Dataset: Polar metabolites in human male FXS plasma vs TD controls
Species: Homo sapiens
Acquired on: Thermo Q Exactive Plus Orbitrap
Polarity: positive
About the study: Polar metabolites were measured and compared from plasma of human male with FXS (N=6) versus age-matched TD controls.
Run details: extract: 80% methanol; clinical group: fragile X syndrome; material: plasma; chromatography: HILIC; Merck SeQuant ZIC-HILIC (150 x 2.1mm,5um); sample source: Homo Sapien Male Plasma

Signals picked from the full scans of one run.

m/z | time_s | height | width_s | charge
750.543 | 127 | 1.1e5 | 6 | -
90.055 | 127 | 1.1e5 | 10 | -
169.086 | 127 | 9.5e4 | 23 | -
506.360 | 128 | 3.3e5 | 13 | 1
526.292 | 128 | 3.0e5 | 13 | -
536.370 | 128 | 1.8e5 | 10 | -
492.477 | 128 | 1.8e5 | 47 | -
528.308 | 128 | 1.6e5 | 9 | -
131.091 | 128 | 1.3e5 | 10 | -
566.453 | 128 | 1.1e5 | 6 | -
78.286 | 128 | 9.0e4 | 14 | -
130.083 | 130 | 2.8e5 | 13 | -
717.589 | 130 | 1.2e5 | 24 | -
466.329 | 130 | 1.2e5 | 13 | -
508.340 | 131 | 4.2e5 | 13 | -
124.084 | 131 | 4.1e5 | 13 | -
519.496 | 131 | 1.7e5 | 20 | -
398.326 | 131 | 1.4e5 | 10 | -
127.031 | 131 | 1.2e5 | 13 | -
124.334 | 131 | 9.6e4 | 10 | -
478.329 | 133 | 3.9e5 | 10 | -
598.316 | 133 | 1.5e5 | 16 | -
706.585 | 133 | 1.2e5 | 26 | -
71.072 | 133 | 1.1e5 | 11 | -
201.054 | 133 | 1.1e5 | 11 | -
448.305 | 134 | 3.9e5 | 13 | -
558.295 | 134 | 3.2e5 | 11 | -
230.247 | 134 | 2.8e5 | 10 | -
140.011 | 134 | 1.9e5 | 21 | -
272.258 | 134 | 1.2e5 | 10 | -
496.370 | 136 | 4.2e5 | 8 | -
540.365 | 136 | 3.4e5 | 11 | 1
583.254 | 136 | 2.8e5 | 13 | -
502.331 | 136 | 2.4e5 | 8 | -
786.657 | 136 | 2.4e5 | 16 | -
476.306 | 136 | 2.2e5 | 8 | -
464.217 | 136 | 1.7e5 | 7 | -
371.326 | 136 | 1.4e5 | 10 | -
302.138 | 136 | 9.1e4 | 11 | -
87.400 | 137 | 4.1e5 | 13 | -
274.274 | 137 | 3.8e5 | 14 | -
432.280 | 137 | 3.7e5 | 10 | -
584.261 | 137 | 3.5e5 | 10 | -
731.605 | 137 | 3.4e5 | 34 | -
574.317 | 137 | 3.0e5 | 14 | -
299.139 | 137 | 2.8e5 | 16 | -
368.279 | 137 | 2.8e5 | 7 | -
307.028 | 137 | 2.0e5 | 10 | -
490.207 | 137 | 2.0e5 | 10 | -
787.665 | 137 | 2.0e5 | 28 | -
78.175 | 137 | 1.7e5 | 20 | -
275.277 | 137 | 1.2e5 | 6 | -
388.253 | 138 | 4.4e5 | 9 | -
244.190 | 138 | 4.1e5 | 9 | -
366.336 | 138 | 3.1e5 | 21 | -
370.295 | 138 | 2.6e5 | 11 | -
304.248 | 138 | 1.9e5 | 10 | -
479.331 | 138 | 1.6e5 | 14 | -
333.144 | 138 | 1.4e5 | 9 | -
799.668 | 138 | 1.2e5 | 33 | -
133.101 | 138 | 8.8e4 | 57 | -
538.349 | 138 | 8.1e4 | 11 | -
343.295 | 140 | 4.3e5 | 9 | -
344.279 | 140 | 3.1e5 | 10 | -
518.493 | 140 | 2.7e5 | 40 | -
356.279 | 140 | 2.5e5 | 10 | -
301.285 | 140 | 1.8e5 | 7 | -
597.364 | 140 | 1.7e5 | 7 | -
165.031 | 140 | 1.6e5 | 7 | -
495.379 | 140 | 1.4e5 | 7 | -
240.232 | 140 | 9.3e4 | 6 | -
472.303 | 140 | 8.4e4 | 7 | -
169.133 | 140 | 7.0e4 | 14 | -
785.650 | 141 | 4.0e5 | 34 | -
417.154 | 141 | 2.2e5 | 9 | -
245.186 | 141 | 1.6e5 | 9 | -
307.201 | 141 | 1.6e5 | 7 | -
536.334 | 141 | 1.5e5 | 18 | -
287.232 | 141 | 1.2e5 | 6 | -
482.239 | 141 | 1.2e5 | 9 | -
172.133 | 141 | 1.1e5 | 31 | -
400.244 | 141 | 8.7e4 | 109 | -
530.347 | 141 | 7.3e4 | 20 | -
215.139 | 143 | 4.2e5 | 9 | -
344.227 | 143 | 4.1e5 | 9 | -
180.102 | 143 | 3.3e5 | 11 | -
593.333 | 143 | 2.8e5 | 9 | 1
340.248 | 143 | 2.0e5 | 7 | -
330.263 | 143 | 1.7e5 | 7 | -
458.347 | 143 | 1.6e5 | 7 | -
87.511 | 143 | 1.4e5 | 10 | -
305.186 | 143 | 1.2e5 | 7 | -
365.206 | 143 | 1.2e5 | 49 | -
327.201 | 143 | 1.0e5 | 9 | -
628.602 | 143 | 9.9e4 | 30 | -
244.227 | 143 | 9.2e4 | 6 | -
221.170 | 144 | 3.3e5 | 9 | -
300.201 | 144 | 2.8e5 | 7 | -
306.263 | 144 | 2.8e5 | 7 | -
283.175 | 144 | 2.5e5 | 7 | -
271.165 | 144 | 2.1e5 | 7 | -
197.128 | 144 | 1.3e5 | 20 | -
176.074 | 144 | 1.3e5 | 6 | -
788.670 | 144 | 1.2e5 | 27 | -
386.289 | 144 | 8.1e4 | 6 | -
259.190 | 144 | 6.7e4 | 33 | -
380.255 | 146 | 4.1e5 | 9 | -
202.086 | 146 | 2.9e5 | 6 | -
358.258 | 146 | 2.9e5 | 6 | -
463.232 | 146 | 2.9e5 | 6 | -
476.191 | 146 | 2.7e5 | 6 | -
195.088 | 146 | 1.9e5 | 10 | -
338.232 | 146 | 1.8e5 | 6 | -
209.128 | 146 | 1.6e5 | 11 | -
456.331 | 146 | 1.5e5 | 6 | -
220.060 | 146 | 1.4e5 | 6 | -
128.107 | 146 | 1.2e5 | 10 | -
633.254 | 146 | 1.1e5 | 6 | -
222.112 | 146 | 9.8e4 | 20 | -
135.117 | 146 | 7.6e4 | 13 | -
194.081 | 147 | 4.3e5 | 7 | -
312.216 | 147 | 4.2e5 | 7 | -
248.131 | 147 | 3.8e5 | 6 | -
430.295 | 147 | 3.5e5 | 6 | -
300.216 | 147 | 2.1e5 | 6 | -
601.266 | 147 | 1.7e5 | 7 | -
402.212 | 147 | 1.7e5 | 7 | -
412.284 | 147 | 1.7e5 | 6 | -
231.170 | 147 | 1.6e5 | 7 | -
378.240 | 147 | 1.6e5 | 6 | -
158.117 | 147 | 1.3e5 | 16 | -
454.207 | 147 | 1.3e5 | 9 | -
243.134 | 147 | 1.3e5 | 11 | -
356.243 | 147 | 1.2e5 | 6 | -
330.227 | 147 | 1.2e5 | 9 | -
213.160 | 147 | 1.1e5 | 20 | -
208.097 | 147 | 1.1e5 | 21 | -
182.129 | 147 | 9.8e4 | 36 | -
820.524 | 147 | 9.4e4 | 29 | -
257.149 | 147 | 8.3e4 | 129 | -
245.149 | 147 | 6.5e4 | 39 | -
195.113 | 148 | 2.4e5 | 30 | -
332.243 | 148 | 1.6e5 | 9 | -
211.180 | 148 | 1.4e5 | 47 | -
815.695 | 148 | 9.5e4 | 50 | -
133.086 | 148 | 9.4e4 | 29 | -
221.671 | 148 | 7.1e4 | 9 | -
369.351 | 150 | 3.4e5 | 39 | -
125.107 | 150 | 2.8e5 | 17 | -
204.138 | 150 | 1.8e5 | 37 | -
370.354 | 150 | 1.5e5 | 47 | -
143.118 | 150 | 1.1e5 | 20 | -
178.090 | 150 | 9.6e4 | 7 | -
278.248 | 150 | 9.3e4 | 17 | -
192.138 | 151 | 3.3e5 | 34 | -
602.587 | 151 | 1.0e5 | 43 | -
118.082 | 151 | 8.6e4 | 92 | -
177.102 | 151 | 6.9e4 | 10 | -
164.067 | 151 | 6.6e4 | 24 | -
261.121 | 151 | 5.9e4 | 13 | -
186.112 | 151 | 5.9e4 | 11 | -
190.107 | 153 | 2.6e5 | 135 | -
155.118 | 153 | 1.9e5 | 32 | -
250.987 | 153 | 9.8e4 | 119 | -
178.129 | 153 | 8.5e4 | 7 | -
313.175 | 154 | 9.7e4 | 128 | -
104.111 | 154 | 9.1e4 | 34 | -
284.196 | 154 | 6.6e4 | 49 | -
169.097 | 156 | 2.6e5 | 129 | -
796.524 | 156 | 2.4e5 | 27 | -
272.185 | 156 | 1.2e5 | 24 | -
824.555 | 156 | 1.2e5 | 34 | -
118.091 | 156 | 9.6e4 | 14 | -
333.168 | 156 | 8.8e4 | 49 | -
96.081 | 156 | 8.6e4 | 16 | -
122.086 | 156 | 8.6e4 | 11 | -
227.175 | 156 | 5.9e4 | 17 | -
139.123 | 156 | 4.9e4 | 14 | -
161.165 | 157 | 2.0e5 | 52 | -
604.602 | 157 | 8.6e4 | 52 | -
181.026 | 157 | 8.1e4 | 9 | -
522.515 | 157 | 7.7e4 | 19 | -
248.170 | 157 | 7.1e4 | 20 | -
274.201 | 157 | 7.1e4 | 23 | -
227.139 | 157 | 5.8e4 | 24 | -
178.086 | 157 | 5.3e4 | 7 | -
630.618 | 158 | 1.5e5 | 43 | -
370.367 | 158 | 1.2e5 | 40 | -
725.556 | 158 | 9.4e4 | 40 | -
156.102 | 158 | 8.8e4 | 59 | -
368.352 | 158 | 7.4e4 | 9 | -
106.053 | 158 | 6.3e4 | 117 | -
191.081 | 158 | 6.3e4 | 11 | -
316.190 | 158 | 5.9e4 | 19 | -
797.527 | 160 | 1.1e5 | 46 | 1
190.053 | 160 | 9.0e4 | 12 | -
210.112 | 160 | 7.6e4 | 49 | -
801.682 | 160 | 5.6e4 | 20 | -
172.097 | 161 | 1.2e5 | 33 | -
330.227 | 161 | 7.6e4 | 16 | -
177.095 | 161 | 6.6e4 | 14 | -
138.091 | 163 | 2.6e5 | 14 | -
170.096 | 163 | 1.1e5 | 168 | -
154.086 | 163 | 9.1e4 | 112 | -
180.088 | 163 | 8.5e4 | 29 | -
631.621 | 163 | 6.0e4 | 17 | -
178.130 | 164 | 1.2e5 | 36 | -
223.165 | 164 | 6.4e4 | 66 | -
343.340 | 164 | 6.0e4 | 30 | -
388.341 | 164 | 4.9e4 | 24 | -
173.128 | 166 | 1.0e5 | 27 | -
196.097 | 166 | 8.0e4 | 26 | -
249.144 | 166 | 7.4e4 | 124 | -
208.108 | 166 | 6.2e4 | 13 | -
235.080 | 166 | 5.6e4 | 16 | -
127.058 | 166 | 4.8e4 | 12 | -
112.076 | 167 | 8.2e4 | 79 | -
212.139 | 167 | 6.7e4 | 40 | -
123.080 | 167 | 6.3e4 | 39 | -
246.206 | 167 | 6.0e4 | 22 | -
127.039 | 167 | 4.8e4 | 22 | -
212.118 | 168 | 3.1e5 | 90 | -
260.185 | 168 | 2.0e5 | 40 | -
126.074 | 168 | 1.9e5 | 49 | -
89.060 | 168 | 1.4e5 | 17 | -
306.081 | 168 | 9.7e4 | 24 | -
140.070 | 168 | 8.6e4 | 19 | -
506.493 | 168 | 6.8e4 | 27 | -
175.108 | 168 | 5.3e4 | 33 | -
178.114 | 170 | 1.4e5 | 34 | -
284.331 | 170 | 9.4e4 | 52 | -
118.090 | 170 | 8.3e4 | 32 | -
112.039 | 170 | 6.5e4 | 73 | -
335.130 | 170 | 5.3e4 | 17 | -
147.055 | 170 | 5.0e4 | 29 | -
105.074 | 171 | 9.7e4 | 106 | -
284.185 | 171 | 7.4e4 | 17 | -
126.077 | 171 | 6.8e4 | 22 | -
119.084 | 171 | 6.4e4 | 56 | -
119.118 | 171 | 5.6e4 | 13 | -
154.050 | 171 | 4.3e4 | 9 | -
181.072 | 173 | 2.7e5 | 17 | -
342.336 | 173 | 2.7e5 | 50 | -
152.070 | 173 | 2.1e5 | 45 | -
124.076 | 173 | 1.4e5 | 88 | -
206.139 | 173 | 1.2e5 | 23 | -
98.984 | 173 | 6.2e4 | 9 | -
119.060 | 173 | 6.2e4 | 50 | -
206.102 | 173 | 5.8e4 | 24 | -
308.078 | 173 | 4.9e4 | 14 | -
275.038 | 174 | 1.3e5 | 22 | -
168.076 | 174 | 6.8e4 | 24 | -
148.116 | 174 | 6.4e4 | 30 | -
75.056 | 174 | 4.6e4 | 26 | -
171.185 | 176 | 1.4e5 | 27 | -
174.055 | 176 | 1.2e5 | 23 | -
310.176 | 176 | 1.1e5 | 37 | -
84.045 | 177 | 2.5e5 | 47 | -
105.034 | 177 | 2.2e5 | 20 | -
183.113 | 177 | 2.0e5 | 33 | -
181.061 | 177 | 1.5e5 | 20 | -
199.096 | 177 | 7.9e4 | 23 | -
198.112 | 177 | 6.8e4 | 46 | -
150.112 | 177 | 5.9e4 | 40 | -
83.086 | 177 | 4.6e4 | 16 | -
150.128 | 179 | 1.7e5 | 60 | -
136.075 | 179 | 1.4e5 | 47 | -
277.036 | 179 | 9.7e4 | 23 | -
119.086 | 179 | 9.4e4 | 45 | -
230.102 | 179 | 5.3e4 | 26 | -
177.095 | 179 | 5.1e4 | 20 | -
129.066 | 180 | 2.6e5 | 55 | -
546.487 | 180 | 1.1e5 | 82 | -
122.086 | 180 | 6.4e4 | 10 | -
208.096 | 180 | 5.6e4 | 7 | -
208.133 | 180 | 5.2e4 | 13 | -
248.091 | 181 | 2.4e5 | 35 | -
180.065 | 181 | 1.4e5 | 24 | -
144.065 | 181 | 1.4e5 | 91 | -
137.107 | 181 | 5.4e4 | 13 | -
251.102 | 181 | 5.2e4 | 22 | -
83.061 | 183 | 3.2e5 | 72 | -
149.082 | 183 | 6.5e4 | 20 | -
486.293 | 183 | 6.2e4 | 9 | -
108.081 | 183 | 5.9e4 | 10 | -
190.050 | 184 | 3.9e5 | 27 | -
165.066 | 184 | 6.6e4 | 42 | -
122.096 | 184 | 6.6e4 | 10 | -
386.191 | 184 | 5.7e4 | 30 | -
245.095 | 184 | 5.2e4 | 17 | -
247.107 | 186 | 2.1e5 | 36 | -
208.154 | 186 | 1.2e5 | 24 | -
150.102 | 186 | 5.6e4 | 29 | -
122.060 | 186 | 5.5e4 | 26 | -
203.183 | 187 | 2.3e5 | 23 | -
82.066 | 187 | 8.5e4 | 30 | -
221.092 | 187 | 5.2e4 | 10 | -
146.060 | 187 | 4.4e4 | 16 | -
206.067 | 187 | 4.1e4 | 12 | -
174.112 | 189 | 8.5e4 | 69 | -
207.087 | 189 | 5.8e4 | 14 | -
663.452 | 189 | 4.5e4 | 14 | -
191.053 | 190 | 6.1e4 | 22 | -
176.070 | 190 | 5.0e4 | 13 | -
139.123 | 190 | 4.6e4 | 9 | -
288.103 | 193 | 1.6e5 | 35 | -
258.170 | 193 | 8.3e4 | 27 | -
380.255 | 193 | 5.2e4 | 9 | -
200.092 | 193 | 4.4e4 | 13 | -
124.059 | 194 | 3.8e5 | 109 | -
235.119 | 194 | 1.2e5 | 20 | -
147.076 | 194 | 8.7e4 | 42 | -
259.190 | 194 | 8.4e4 | 19 | -
212.104 | 194 | 7.4e4 | 13 | -
623.341 | 194 | 5.6e4 | 10 | -
136.039 | 196 | 3.3e5 | 14 | -
180.129 | 196 | 2.3e5 | 47 | -
303.074 | 196 | 2.1e5 | 33 | -
190.086 | 196 | 1.6e5 | 14 | -
211.107 | 196 | 1.5e5 | 129 | -
130.065 | 196 | 1.3e5 | 14 | -
368.424 | 196 | 1.1e5 | 144 | -
261.121 | 196 | 7.7e4 | 46 | -
108.045 | 196 | 7.4e4 | 58 | -
255.243 | 196 | 6.8e4 | 121 | -
267.123 | 196 | 6.7e4 | 30 | -
175.048 | 196 | 6.6e4 | 13 | -
188.128 | 196 | 6.6e4 | 9 | -
282.119 | 196 | 6.3e4 | 27 | -
208.133 | 196 | 4.5e4 | 7 | -
143.039 | 196 | 4.3e4 | 6 | -
177.066 | 197 | 2.8e5 | 17 | -
178.114 | 197 | 2.7e5 | 32 | -
150.058 | 197 | 2.1e5 | 16 | -
198.079 | 197 | 2.1e5 | 127 | -
228.097 | 197 | 1.9e5 | 29 | -
167.092 | 197 | 1.6e5 | 22 | -
154.053 | 197 | 1.3e5 | 29 | -
178.098 | 197 | 1.0e5 | 19 | -
223.107 | 197 | 9.8e4 | 82 | -
205.064 | 197 | 9.4e4 | 26 | -
97.040 | 197 | 9.2e4 | 19 | -
178.146 | 197 | 8.3e4 | 24 | -
161.071 | 197 | 6.3e4 | 46 | -
402.212 | 197 | 6.0e4 | 13 | -
119.118 | 197 | 5.3e4 | 29 | -
104.118 | 199 | 4.3e5 | 56 | -
178.132 | 199 | 2.2e5 | 37 | -
304.211 | 199 | 1.4e5 | 37 | -
182.084 | 199 | 7.5e4 | 121 | -
174.076 | 199 | 6.8e4 | 16 | -
171.138 | 199 | 6.0e4 | 37 | -
335.130 | 199 | 5.0e4 | 14 | -
148.042 | 200 | 2.8e5 | 17 | -
160.075 | 200 | 1.1e5 | 57 | -
173.078 | 200 | 1.0e5 | 17 | -
236.035 | 200 | 8.5e4 | 66 | -
142.123 | 200 | 5.6e4 | 47 | -
205.097 | 200 | 5.1e4 | 37 | -
228.134 | 200 | 5.0e4 | 30 | -
158.117 | 200 | 5.0e4 | 16 | -
220.108 | 200 | 4.1e4 | 9 | -
199.107 | 202 | 2.3e5 | 29 | -
140.082 | 202 | 2.1e5 | 34 | -
222.112 | 202 | 8.5e4 | 62 | -
178.108 | 202 | 8.4e4 | 52 | -
177.138 | 202 | 8.2e4 | 108 | -
208.108 | 202 | 8.1e4 | 39 | -
270.109 | 202 | 6.7e4 | 33 | -
179.119 | 203 | 1.6e5 | 36 | -
167.118 | 203 | 9.0e4 | 75 | -
203.139 | 203 | 6.0e4 | 35 | -
157.061 | 203 | 5.7e4 | 11 | -
119.049 | 204 | 2.7e5 | 52 | -
201.123 | 204 | 1.9e5 | 127 | -
188.092 | 204 | 1.5e5 | 26 | -
118.123 | 204 | 1.0e5 | 75 | -
184.097 | 204 | 6.7e4 | 43 | -
255.097 | 204 | 5.7e4 | 23 | -
316.189 | 204 | 5.4e4 | 47 | -
179.092 | 204 | 4.1e4 | 10 | -
160.097 | 206 | 4.3e5 | 17 | -
150.077 | 206 | 2.2e5 | 68 | -
196.133 | 206 | 1.4e5 | 49 | -
170.117 | 206 | 1.3e5 | 33 | -
89.108 | 206 | 1.1e5 | 124 | -
230.149 | 206 | 1.1e5 | 73 | -
220.120 | 206 | 9.7e4 | 19 | -
257.959 | 206 | 9.3e4 | 16 | -
147.055 | 206 | 7.5e4 | 29 | -
108.081 | 206 | 7.2e4 | 70 | -
333.168 | 206 | 6.2e4 | 11 | -
161.092 | 206 | 5.9e4 | 14 | -
221.092 | 206 | 5.5e4 | 69 | -
215.157 | 206 | 5.5e4 | 17 | -
152.107 | 206 | 5.0e4 | 14 | -
223.074 | 206 | 4.9e4 | 13 | -
121.076 | 206 | 4.7e4 | 14 | -
114.055 | 207 | 1.4e5 | 148 | -
405.199 | 207 | 9.4e4 | 112 | -
